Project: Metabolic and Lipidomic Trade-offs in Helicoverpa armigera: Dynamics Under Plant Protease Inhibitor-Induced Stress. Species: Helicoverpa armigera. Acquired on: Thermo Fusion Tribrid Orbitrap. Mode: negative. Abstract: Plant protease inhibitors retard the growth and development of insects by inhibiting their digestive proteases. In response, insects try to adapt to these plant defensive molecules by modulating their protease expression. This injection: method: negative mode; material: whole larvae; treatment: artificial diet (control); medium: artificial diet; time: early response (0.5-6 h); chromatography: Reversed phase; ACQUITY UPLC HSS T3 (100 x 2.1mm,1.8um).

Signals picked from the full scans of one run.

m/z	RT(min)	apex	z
428.961	0.44	8.9e3	-
442.894	0.45	5.9e4	-
374.906	0.45	4.2e4	-
646.856	0.45	2.8e4	-
444.891	0.45	2.3e4	-
566.903	0.45	1.7e4	1
704.815	0.45	8.7e3	-
656.885	0.47	5.7e4	-
310.931	0.47	4.6e4	-
322.913	0.47	2.7e4	-
604.871	0.47	2.5e4	-
390.901	0.47	2.4e4	-
458.888	0.47	2.2e4	-
390.892	0.47	1.6e4	1
376.903	0.47	1.5e4	-
486.818	0.47	1.4e4	-
786.843	0.47	1.4e4	-
634.890	0.47	1.2e4	-
782.831	0.47	9.8e3	-
860.847	0.47	9.5e3	-
510.881	0.48	5.0e4	-
578.869	0.48	4.3e4	-
536.884	0.48	3.0e4	-
468.896	0.48	2.9e4	-
430.928	0.48	2.3e4	-
504.864	0.48	2.0e4	-
400.909	0.48	2.0e4	-
512.878	0.48	1.8e4	-
537.900	0.48	1.6e4	-
672.859	0.48	1.5e4	-
458.879	0.48	1.4e4	-
526.866	0.48	1.3e4	-
226.966	0.48	1.3e4	-
500.852	0.48	1.2e4	-
740.846	0.48	9.9e3	-
282.855	0.48	9.9e3	-
240.928	0.48	9.3e3	-
582.880	0.49	6.2e4	1
306.919	0.49	4.2e4	-
242.943	0.49	3.0e4	-
498.915	0.49	1.8e4	-
708.827	0.49	1.3e4	-
508.877	0.49	1.3e4	-
448.860	0.49	9.2e3	-
554.805	0.49	9.1e3	-
650.868	0.50	4.2e4	-
718.855	0.50	2.6e4	-
368.889	0.50	2.0e4	-
640.839	0.50	1.6e4	-
580.865	0.50	1.4e4	-
576.864	0.50	1.3e4	-
440.889	0.50	1.2e4	-
364.877	0.50	8.7e3	-
308.916	0.51	1.5e4	-
300.902	0.51	8.7e3	-
307.067	0.54	7.9e4	-
503.105	0.57	6.7e4	-
469.118	0.60	7.6e4	-
299.064	0.60	7.5e4	-
459.137	0.60	7.3e4	-
258.057	0.60	7.1e4	-
329.172	0.60	6.1e4	-
249.062	0.60	6.1e4	-
483.238	0.60	5.9e4	-
668.328	0.60	5.5e4	-
326.125	0.60	5.1e4	-
288.121	0.60	4.4e4	-
309.047	0.60	4.4e4	-
257.079	0.60	4.3e4	-
475.147	0.60	4.1e4	-
455.103	0.60	3.9e4	-
278.067	0.60	3.4e4	-
477.126	0.60	3.4e4	-
284.137	0.60	2.8e4	-
309.110	0.60	2.6e4	-
345.083	0.60	2.6e4	-
395.157	0.60	2.5e4	-
253.093	0.60	2.4e4	-
345.120	0.60	1.5e4	-
319.029	0.63	8.7e4	-
389.132	0.63	7.8e4	-
359.116	0.63	7.0e4	-
277.120	0.63	7.0e4	-
299.099	0.63	6.8e4	-
312.061	0.63	6.7e4	-
494.168	0.63	6.7e4	-
569.055	0.63	6.3e4	-
258.146	0.63	6.3e4	-
327.024	0.63	5.4e4	-
366.152	0.63	5.4e4	-
491.142	0.63	5.3e4	-
284.162	0.63	5.0e4	-
447.115	0.63	4.9e4	-
297.120	0.63	4.5e4	-
313.114	0.63	4.5e4	-
533.153	0.63	4.5e4	-
308.099	0.63	4.4e4	-
319.079	0.63	4.4e4	-
315.072	0.63	4.3e4	-
261.960	0.63	4.1e4	-
323.125	0.63	4.0e4	-
309.023	0.63	4.0e4	-
288.084	0.63	3.8e4	-
270.146	0.63	3.6e4	-
443.157	0.63	3.6e4	-
314.173	0.63	3.5e4	-
314.125	0.63	3.5e4	-
299.078	0.63	3.3e4	-
359.079	0.63	3.2e4	-
297.146	0.63	3.0e4	-
296.100	0.63	2.9e4	-
341.184	0.63	2.9e4	-
460.148	0.63	2.9e4	-
288.157	0.63	2.7e4	-
283.104	0.63	2.5e4	-
286.178	0.63	2.4e4	-
312.109	0.63	2.4e4	-
310.094	0.63	2.3e4	-
274.141	0.63	2.3e4	-
356.184	0.63	2.3e4	-
346.077	0.63	1.9e4	-
327.168	0.63	1.9e4	-
389.183	0.63	1.7e4	-
371.006	0.66	8.5e4	-
281.052	0.66	8.1e4	-
413.049	0.66	8.0e4	-
332.016	0.66	7.9e4	-
462.145	0.66	7.8e4	-
480.909	0.66	7.3e4	-
273.050	0.66	7.1e4	-
280.909	0.66	6.1e4	-
422.114	0.66	5.6e4	-
445.147	0.66	5.6e4	-
261.029	0.66	5.4e4	-
308.055	0.66	5.4e4	-
578.130	0.66	5.3e4	-
329.220	0.66	5.1e4	-
275.104	0.66	4.9e4	-
288.061	0.66	4.9e4	-
301.045	0.66	4.8e4	-
464.806	0.66	4.8e4	-
364.870	0.66	4.6e4	-
271.071	0.66	4.5e4	-
385.141	0.66	4.5e4	-
218.023	0.66	4.2e4	-
267.147	0.66	4.1e4	-
356.123	0.66	3.6e4	-
444.152	0.66	3.5e4	-
541.242	0.66	3.5e4	-
307.035	0.66	3.4e4	-
435.225	0.66	3.4e4	-
445.157	0.66	3.2e4	-
338.173	0.66	3.1e4	-
360.088	0.66	3.1e4	-
335.099	0.66	3.0e4	-
464.934	0.66	2.9e4	-
403.109	0.66	2.8e4	-
455.277	0.66	2.7e4	-
525.308	0.66	2.6e4	-
328.188	0.66	2.1e4	-
278.052	0.66	1.8e4	-
294.099	0.66	1.5e4	-
279.073	0.69	8.1e4	-
421.137	0.69	8.1e4	1
463.126	0.69	7.7e4	-
359.082	0.69	7.6e4	-
284.115	0.69	6.5e4	-
261.135	0.69	6.3e4	-
295.067	0.69	5.4e4	-
482.168	0.69	4.9e4	-
236.116	0.69	4.9e4	-
320.077	0.69	4.7e4	-
417.141	0.69	4.6e4	-
219.015	0.69	4.0e4	-
258.183	0.69	3.6e4	-
277.156	0.69	3.5e4	-
409.172	0.69	3.4e4	-
319.104	0.69	3.4e4	-
278.089	0.69	2.2e4	-
340.225	0.69	2.0e4	-
260.114	0.69	1.9e4	-
289.130	0.69	1.6e4	-
373.115	0.69	1.5e4	-
401.110	0.72	7.3e4	-
375.131	0.72	7.3e4	1
431.156	0.72	7.0e4	-
419.121	0.72	5.6e4	-
381.141	0.72	5.4e4	-
363.133	0.72	4.8e4	-
445.115	0.72	4.4e4	-
339.167	0.72	4.4e4	-
322.115	0.72	4.4e4	-
352.126	0.72	4.4e4	-
437.204	0.72	3.8e4	-
574.347	0.72	3.5e4	-
353.110	0.72	3.2e4	-
398.147	0.72	3.2e4	-
315.109	0.72	2.6e4	-
411.216	0.72	2.6e4	-
298.944	0.72	2.5e4	-
306.138	0.72	2.4e4	-
328.128	0.72	2.2e4	-
459.309	0.72	2.1e4	-
427.175	0.72	2.0e4	-
273.135	0.72	2.0e4	-
489.271	0.72	1.9e4	-
463.256	0.72	1.9e4	-
407.185	0.72	1.9e4	-
375.166	0.72	1.9e4	-
281.140	0.72	1.6e4	-
417.214	0.72	1.2e4	-
464.277	0.75	7.3e4	-
537.293	0.75	6.9e4	1
317.067	0.75	5.4e4	-
289.166	0.75	5.0e4	-
295.140	0.75	4.2e4	-
317.197	0.75	4.2e4	-
416.266	0.75	3.4e4	-
312.026	0.75	3.3e4	-
365.145	0.75	3.3e4	-
301.061	0.75	3.3e4	-
301.080	0.75	2.6e4	-
367.198	0.75	2.4e4	-
482.288	0.75	2.3e4	-
365.034	0.75	2.3e4	-
351.167	0.75	2.2e4	-
421.209	0.75	1.9e4	-
365.182	0.75	1.9e4	-
353.182	0.75	1.8e4	-
369.104	0.75	1.8e4	-
357.134	0.75	1.7e4	-
287.151	0.75	1.6e4	-
413.266	0.75	1.6e4	-
462.308	0.75	1.5e4	-
319.213	0.75	1.3e4	-
521.263	0.75	1.3e4	-
331.176	0.75	1.2e4	-
275.187	0.78	7.4e4	-
418.282	0.78	7.0e4	1
445.245	0.78	5.1e4	1
448.238	0.78	4.9e4	1
328.079	0.78	4.4e4	-
430.227	0.78	4.4e4	1
437.266	0.78	3.4e4	-
432.243	0.78	3.2e4	1
371.256	0.78	3.1e4	-
255.124	0.78	2.9e4	-
361.223	0.78	2.8e4	-
493.303	0.78	2.7e4	-
335.172	0.78	2.7e4	-
269.140	0.78	2.6e4	-
419.193	0.78	2.4e4	-
337.129	0.78	2.3e4	-
431.194	0.78	2.3e4	-
238.024	0.78	2.1e4	-
291.145	0.78	2.1e4	-
375.153	0.78	1.9e4	-
461.240	0.78	1.8e4	-
479.215	0.78	1.7e4	-
1025.475	0.78	1.7e4	-
398.132	0.78	1.7e4	-
429.190	0.78	1.6e4	-
315.182	0.78	1.6e4	-
265.953	0.78	1.6e4	-
319.176	0.78	1.5e4	-
401.218	0.78	1.4e4	-
282.050	0.78	1.4e4	-
286.166	0.78	1.3e4	-
419.229	0.78	1.0e4	-
331.140	0.81	6.3e4	-
451.104	0.81	5.6e4	1
301.062	0.81	4.6e4	-
612.317	0.81	3.8e4	1
303.217	0.81	3.2e4	-
339.182	0.81	3.1e4	-
465.226	0.81	2.9e4	-
328.057	0.81	2.8e4	-
431.162	0.81	2.5e4	-
269.046	0.81	2.4e4	-
555.258	0.81	2.4e4	-
334.126	0.81	2.3e4	-
524.264	0.81	2.1e4	-
357.193	0.81	2.1e4	-
343.140	0.81	2.0e4	-
301.085	0.81	1.8e4	-
409.164	0.81	1.7e4	-
315.088	0.81	1.6e4	-
363.239	0.81	1.5e4	-
257.140	0.81	1.4e4	-
385.224	0.81	1.3e4	-
383.256	0.81	1.3e4	-
355.177	0.81	1.2e4	-
283.155	0.81	1.1e4	-
535.277	0.81	1.0e4	-
539.308	0.81	9.8e3	-
421.245	0.81	8.6e3	-
299.187	0.84	7.8e4	1
359.207	0.84	4.9e4	-
347.088	0.84	3.9e4	-
506.253	0.84	3.5e4	-
411.179	0.84	3.4e4	-
281.046	0.84	2.3e4	-
299.057	0.84	1.8e4	-
403.234	0.84	1.6e4	-
609.269	0.84	1.5e4	-
517.265	0.84	1.4e4	-
330.223	0.84	1.1e4	-
413.217	0.84	1.1e4	-
467.242	0.84	1.0e4	-
306.208	0.84	8.5e3	-
323.187	0.87	8.2e4	1
397.271	0.87	7.4e4	1
512.300	0.87	5.8e4	1
594.306	0.87	5.7e4	1
522.259	0.87	3.4e4	-
510.284	0.87	2.9e4	1
497.276	0.87	2.8e4	-
563.308	0.87	2.7e4	-
503.251	0.87	2.6e4	-
497.157	0.87	2.5e4	-
443.228	0.87	2.5e4	-
558.341	0.87	2.3e4	-
329.252	0.87	2.3e4	-
643.335	0.87	2.2e4	-
269.176	0.87	2.1e4	-
463.162	0.87	2.1e4	-
297.171	0.87	1.7e4	-
439.247	0.87	1.6e4	-
376.177	0.87	1.4e4	-
417.250	0.87	1.4e4	-
534.248	0.87	1.3e4	-
437.231	0.87	1.3e4	-
229.145	0.87	1.2e4	-
405.250	0.87	1.1e4	-
501.235	0.87	1.1e4	-
503.227	0.87	1.0e4	-
556.324	0.87	1.0e4	-
505.303	0.87	1.0e4	-
414.232	0.87	9.5e3	-
484.303	0.90	8.3e4	1
473.276	0.90	8.1e4	1
598.338	0.90	5.2e4	1
985.503	0.90	5.2e4	1
519.282	0.90	4.9e4	1
365.210	0.90	4.6e4	1
309.132	0.90	3.7e4	-
481.183	0.90	3.4e4	1
371.208	0.90	3.0e4	-
697.431	0.90	2.6e4	-
415.210	0.90	2.4e4	-
536.264	0.90	2.4e4	-
525.259	0.90	1.8e4	-
405.205	0.90	1.7e4	-
542.371	0.90	1.7e4	-
369.229	0.90	1.6e4	-
488.241	0.90	1.6e4	-
289.181	0.90	1.6e4	-
401.255	0.90	1.5e4	-
939.497	0.90	1.5e4	-
465.271	0.90	1.3e4	-
411.239	0.90	1.3e4	-
596.262	0.90	1.2e4	-
509.285	0.90	1.1e4	-
733.513	0.90	1.1e4	-
576.295	0.90	1.1e4	-
349.179	0.90	1.1e4	-
356.245	0.90	1.0e4	-
324.218	0.90	9.8e3	-
349.187	0.90	9.4e3	-
395.220	0.93	6.8e4	1
315.218	0.93	6.3e4	1
657.460	0.93	4.6e4	1
293.049	0.93	4.0e4	-
299.198	0.93	3.9e4	-
661.492	0.93	3.8e4	1
355.213	0.93	3.7e4	-
399.237	0.93	2.6e4	-
507.248	0.93	2.5e4	-
311.187	0.93	2.5e4	-
441.261	0.93	2.4e4	1
681.457	0.93	2.0e4	-
305.176	0.93	1.7e4	-
485.240	0.93	1.7e4	-
655.444	0.93	1.6e4	-
427.234	0.93	1.4e4	-
411.287	0.93	1.4e4	-
486.319	0.93	1.3e4	-
363.195	0.93	1.2e4	-
426.196	0.93	1.2e4	-
559.386	0.93	1.1e4	-
565.145	0.93	1.1e4	-
301.166	0.93	1.0e4	-
679.442	0.93	9.7e3	-
400.271	0.96	6.8e4	1
329.246	0.96	6.6e4	-
506.285	0.96	3.2e4	-
362.172	0.96	3.1e4	-
447.166	0.96	2.6e4	-
539.263	0.96	1.8e4	-
487.254	0.96	1.6e4	-
